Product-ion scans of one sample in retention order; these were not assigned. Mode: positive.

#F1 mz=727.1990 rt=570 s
peak_list <- data.frame(mz_array = c(145.022, 177.054, 178.058, 321.092, 339.105, 341.111, 465.983),
  intensity_array = c(31, 1000, 109, 30, 198, 51, 32))

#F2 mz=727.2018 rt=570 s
peak_list <- data.frame(mz_array = c(177.054, 178.060, 195.067, 279.126, 321.094, 321.158, 325.108, 339.107, 340.110, 515.155),
  intensity_array = c(1000, 199, 102, 45, 43, 44, 44, 234, 59, 48))

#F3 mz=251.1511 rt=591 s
peak_list <- data.frame(mz_array = c(67.056, 69.069, 79.055, 81.070, 83.082, 93.071, 95.085, 107.086, 108.088, 109.099, 119.085, 121.101, 135.118, 177.162),
  intensity_array = c(242, 247, 393, 402, 282, 585, 708, 553, 121, 222, 181, 1000, 199, 187))

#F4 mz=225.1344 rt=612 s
peak_list <- data.frame(mz_array = c(67.054, 69.069, 79.054, 81.069, 82.077, 93.069, 95.085, 96.088, 107.085, 109.063, 109.102, 121.099, 177.053, 192.100),
  intensity_array = c(279, 210, 186, 363, 91, 412, 1000, 108, 189, 136, 308, 191, 163, 111))

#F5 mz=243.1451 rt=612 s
peak_list <- data.frame(mz_array = c(67.054, 69.069, 81.069, 83.085, 93.071, 95.086, 107.085, 109.101, 110.105, 121.101, 151.148, 161.132, 179.144, 181.088),
  intensity_array = c(112, 391, 365, 127, 107, 1000, 160, 573, 92, 203, 462, 157, 129, 69))

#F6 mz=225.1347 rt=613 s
peak_list <- data.frame(mz_array = c(67.055, 69.072, 79.054, 81.071, 83.051, 91.060, 93.072, 95.085, 96.092, 107.089, 109.101, 121.100, 135.117, 161.127),
  intensity_array = c(165, 187, 215, 523, 87, 93, 236, 1000, 88, 173, 381, 268, 90, 103))

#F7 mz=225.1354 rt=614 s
peak_list <- data.frame(mz_array = c(67.056, 69.071, 79.054, 81.070, 83.085, 93.070, 95.085, 105.069, 107.084, 109.098, 121.102, 123.085, 135.115, 177.163),
  intensity_array = c(179, 319, 256, 466, 147, 282, 1000, 164, 236, 357, 271, 96, 108, 116))

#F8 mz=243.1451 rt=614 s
peak_list <- data.frame(mz_array = c(67.056, 69.071, 81.069, 83.084, 95.085, 105.071, 107.087, 109.101, 119.083, 121.101, 137.095, 151.150, 161.132, 179.143),
  intensity_array = c(66, 215, 285, 139, 1000, 111, 87, 416, 78, 131, 67, 274, 85, 111))

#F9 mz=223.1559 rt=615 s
peak_list <- data.frame(mz_array = c(67.055, 69.070, 79.053, 81.070, 93.069, 95.085, 107.085, 109.100, 121.102, 135.120, 137.093, 162.060, 177.055, 177.164),
  intensity_array = c(287, 232, 204, 611, 522, 1000, 360, 336, 536, 112, 104, 119, 122, 177))

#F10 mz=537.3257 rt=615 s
peak_list <- data.frame(mz_array = c(95.084, 97.102, 121.102, 177.162, 178.169, 187.145, 205.159, 206.161, 223.170, 224.171, 235.168, 251.162, 252.169, 269.178),
  intensity_array = c(59, 55, 65, 694, 113, 111, 424, 92, 1000, 140, 58, 794, 77, 171))

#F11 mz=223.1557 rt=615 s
peak_list <- data.frame(mz_array = c(67.056, 79.054, 81.069, 91.054, 93.070, 95.086, 105.071, 107.086, 109.100, 119.083, 121.102, 133.101, 137.095, 177.166),
  intensity_array = c(195, 354, 533, 239, 591, 1000, 218, 495, 299, 272, 903, 176, 188, 228))

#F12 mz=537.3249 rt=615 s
peak_list <- data.frame(mz_array = c(95.086, 121.100, 167.109, 177.163, 178.168, 187.147, 205.159, 206.163, 223.170, 224.177, 251.162, 252.170, 267.138, 269.179),
  intensity_array = c(121, 93, 107, 770, 132, 130, 707, 165, 1000, 124, 721, 137, 88, 121))

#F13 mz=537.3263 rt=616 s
peak_list <- data.frame(mz_array = c(121.098, 167.103, 177.164, 178.169, 187.141, 205.161, 223.170, 224.169, 236.182, 237.158, 251.166, 252.168, 269.173, 503.284),
  intensity_array = c(102, 99, 508, 76, 154, 313, 1000, 337, 74, 76, 398, 85, 177, 86))

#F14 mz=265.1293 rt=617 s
peak_list <- data.frame(mz_array = c(69.075, 83.049, 91.055, 93.071, 95.088, 119.087, 121.071, 121.098, 131.090, 133.102, 135.081, 147.075, 149.095, 173.131),
  intensity_array = c(76, 1000, 87, 67, 67, 104, 68, 173, 71, 71, 82, 64, 109, 69))

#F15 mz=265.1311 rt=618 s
peak_list <- data.frame(mz_array = c(79.054, 83.049, 84.050, 93.071, 105.073, 117.069, 119.086, 129.064, 131.079, 133.067, 135.081, 147.078, 163.081, 211.106),
  intensity_array = c(132, 1000, 64, 86, 95, 81, 82, 56, 83, 82, 102, 95, 69, 54))

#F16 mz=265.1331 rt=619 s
peak_list <- data.frame(mz_array = c(77.038, 81.067, 83.050, 93.069, 95.048, 105.070, 107.096, 109.068, 117.064, 119.086, 147.084, 168.096, 173.113, 201.207),
  intensity_array = c(62, 56, 1000, 120, 68, 107, 59, 54, 114, 147, 73, 58, 57, 79))

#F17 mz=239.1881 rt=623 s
peak_list <- data.frame(mz_array = c(67.058, 69.068, 79.056, 81.070, 91.056, 93.072, 95.087, 105.071, 107.084, 109.100, 119.088, 121.101, 133.103, 147.118),
  intensity_array = c(165, 203, 155, 646, 224, 380, 1000, 308, 607, 438, 371, 331, 420, 452))

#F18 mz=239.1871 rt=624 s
peak_list <- data.frame(mz_array = c(67.054, 79.054, 81.070, 93.068, 95.085, 105.069, 107.085, 109.100, 119.086, 121.100, 133.102, 147.118, 161.134, 163.146),
  intensity_array = c(234, 148, 560, 293, 1000, 520, 425, 390, 361, 334, 433, 491, 156, 204))

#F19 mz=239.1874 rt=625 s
peak_list <- data.frame(mz_array = c(67.056, 69.071, 81.069, 91.057, 93.070, 95.086, 105.070, 107.086, 109.101, 119.086, 121.100, 133.098, 147.117, 163.149),
  intensity_array = c(320, 188, 600, 203, 320, 1000, 512, 737, 449, 618, 461, 285, 543, 187))

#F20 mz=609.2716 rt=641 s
peak_list <- data.frame(mz_array = c(95.087, 133.103, 149.060, 167.070, 177.057, 179.106, 189.159, 195.066, 196.066, 199.148, 217.157, 235.168, 236.174, 339.091),
  intensity_array = c(73, 97, 198, 90, 505, 205, 96, 291, 102, 80, 290, 1000, 192, 74))

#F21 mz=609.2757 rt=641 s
peak_list <- data.frame(mz_array = c(149.063, 167.074, 175.035, 177.057, 179.109, 189.164, 195.064, 199.145, 217.156, 218.158, 235.169, 236.167, 339.101, 411.220),
  intensity_array = c(96, 84, 78, 718, 170, 158, 521, 70, 176, 105, 1000, 194, 130, 71))

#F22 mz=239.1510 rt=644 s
peak_list <- data.frame(mz_array = c(67.056, 69.070, 81.070, 91.055, 93.071, 95.086, 105.070, 107.088, 119.085, 133.103, 147.116, 161.132, 175.149, 203.144),
  intensity_array = c(208, 293, 574, 339, 341, 1000, 495, 250, 836, 698, 287, 274, 392, 211))

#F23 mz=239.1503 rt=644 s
peak_list <- data.frame(mz_array = c(67.054, 69.069, 79.054, 81.070, 91.054, 93.070, 95.086, 105.070, 107.085, 109.103, 119.085, 133.101, 147.117, 175.148),
  intensity_array = c(448, 325, 377, 851, 496, 460, 1000, 776, 636, 343, 954, 898, 327, 744))

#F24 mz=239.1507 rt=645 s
peak_list <- data.frame(mz_array = c(67.054, 69.070, 79.053, 81.069, 91.054, 93.069, 95.086, 105.070, 107.086, 119.086, 121.101, 133.102, 147.116, 175.151),
  intensity_array = c(356, 301, 305, 886, 443, 468, 851, 623, 461, 1000, 330, 733, 359, 470))

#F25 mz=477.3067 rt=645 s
peak_list <- data.frame(mz_array = c(95.086, 119.087, 147.119, 161.134, 175.148, 176.151, 185.132, 193.158, 203.143, 204.146, 221.154, 222.156, 239.164),
  intensity_array = c(76, 31, 47, 49, 255, 36, 94, 130, 940, 145, 1000, 148, 131))

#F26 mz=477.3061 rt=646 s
peak_list <- data.frame(mz_array = c(95.085, 119.085, 147.117, 161.132, 175.148, 176.151, 185.132, 193.158, 203.143, 204.146, 221.154, 222.157, 239.164),
  intensity_array = c(59, 34, 40, 72, 268, 36, 95, 140, 868, 131, 1000, 114, 129))

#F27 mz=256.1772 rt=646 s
peak_list <- data.frame(mz_array = c(81.069, 93.069, 95.086, 97.065, 105.071, 107.086, 119.085, 121.100, 133.102, 147.117, 161.132, 175.148, 185.132, 203.142),
  intensity_array = c(334, 235, 614, 198, 368, 282, 594, 196, 492, 378, 309, 1000, 296, 952))

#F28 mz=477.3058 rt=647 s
peak_list <- data.frame(mz_array = c(95.085, 119.086, 147.118, 161.133, 175.148, 176.152, 185.133, 193.159, 203.143, 204.146, 221.153, 222.157, 239.164),
  intensity_array = c(61, 36, 31, 63, 268, 37, 76, 114, 824, 120, 1000, 120, 101))

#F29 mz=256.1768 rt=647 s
peak_list <- data.frame(mz_array = c(81.070, 93.070, 95.086, 105.070, 107.085, 109.101, 119.086, 121.102, 133.102, 147.118, 161.132, 175.148, 185.132, 203.143),
  intensity_array = c(441, 199, 587, 345, 337, 231, 594, 204, 505, 356, 362, 989, 390, 1000))

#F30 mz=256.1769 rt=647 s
peak_list <- data.frame(mz_array = c(81.070, 91.054, 95.085, 105.070, 107.085, 109.102, 119.086, 133.101, 143.086, 147.117, 161.132, 175.147, 185.133, 203.144),
  intensity_array = c(389, 205, 563, 383, 299, 193, 516, 562, 210, 442, 369, 1000, 387, 974))

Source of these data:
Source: Eremophila spathulata
Mass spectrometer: micrOTOF-Q II
Material: leaf extract
Setting: eremean
Phylogenetic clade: h11
Dataset: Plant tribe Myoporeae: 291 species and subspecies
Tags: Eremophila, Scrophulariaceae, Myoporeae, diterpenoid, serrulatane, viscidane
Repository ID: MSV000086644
